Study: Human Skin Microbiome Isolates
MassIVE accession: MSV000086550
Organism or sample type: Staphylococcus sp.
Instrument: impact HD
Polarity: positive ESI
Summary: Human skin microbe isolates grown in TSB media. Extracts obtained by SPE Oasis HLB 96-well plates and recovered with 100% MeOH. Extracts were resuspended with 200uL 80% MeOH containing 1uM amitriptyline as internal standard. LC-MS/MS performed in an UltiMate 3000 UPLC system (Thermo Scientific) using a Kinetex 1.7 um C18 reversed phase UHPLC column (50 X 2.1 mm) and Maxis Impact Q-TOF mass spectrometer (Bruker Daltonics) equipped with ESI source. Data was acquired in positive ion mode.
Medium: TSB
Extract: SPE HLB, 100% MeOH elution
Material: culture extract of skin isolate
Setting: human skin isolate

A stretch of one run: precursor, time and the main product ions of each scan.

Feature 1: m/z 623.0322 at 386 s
- +++ [>20%]: 393.9629 455.9820 475.9889 477.9848 540.0035 558.0150 623.0323
- ++ [5-20%]: 289.9318 290.9136 331.9425 351.9507 353.9461 413.9707 415.9664 457.9796 541.0082
- + [<5%]: 125.9649 287.9351

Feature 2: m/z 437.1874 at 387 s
- +++ [>20%]: 437.1881
- ++ [5-20%]: 211.1276 229.1367 301.1080 326.1989

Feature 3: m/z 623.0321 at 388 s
- +++ [>20%]: 393.9632 475.9899 477.9851 540.0045 558.0167 623.0316
- ++ [5-20%]: 269.9234 289.9300 331.9440 351.9511 413.9717 415.9658 455.9813 457.9792 541.0097
- + [<5%]: 291.9258 353.9452 373.9568

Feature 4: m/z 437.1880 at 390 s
- +++ [>20%]: 437.1887
- ++ [5-20%]: 183.1268 229.1351 326.1971 355.3105
- + [<5%]: 84.0472

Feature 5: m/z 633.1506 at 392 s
- +++ [>20%]: 633.1480
- + [<5%]: 301.0490 356.0573 357.0644 537.4855 631.5103

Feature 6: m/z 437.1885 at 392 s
- +++ [>20%]: 437.1889
- ++ [5-20%]: 229.1367 326.1941 339.3150
- + [<5%]: 183.1283 209.0558

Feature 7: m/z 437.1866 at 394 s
- +++ [>20%]: 229.1364 437.1890
- ++ [5-20%]: 109.0712 183.1284 211.1226 247.1192 326.1994 339.3193

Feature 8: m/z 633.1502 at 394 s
- +++ [>20%]: 633.1504
- ++ [5-20%]: 357.0587
- + [<5%]: 223.0446 225.0308 226.0282 227.0323 266.9831 281.0408 285.9922 286.9932 287.9882 299.0485 300.0528 301.0463 355.0609 356.0608 358.0586 361.0212

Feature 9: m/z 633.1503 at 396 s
- +++ [>20%]: 633.1514
- ++ [5-20%]: 357.0566
- + [<5%]: 225.0445 227.0241 229.1378 285.9977 287.0019 299.0486 300.0522 301.0439 355.0633 361.0233 537.4728

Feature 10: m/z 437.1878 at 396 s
- +++ [>20%]: 437.1861
- ++ [5-20%]: 183.1246 211.1233 229.1351 326.1967
- + [<5%]: 84.0475 267.0944 379.1683

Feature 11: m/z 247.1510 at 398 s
- +++ [>20%]: 124.0590 148.0627
- ++ [5-20%]: 107.0304 120.0538 154.0481

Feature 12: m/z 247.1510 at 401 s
- +++ [>20%]: 124.0597 148.0618
- ++ [5-20%]: 83.0268 107.0310 120.0525 149.0635 154.0484 165.0889
- + [<5%]: 125.0592
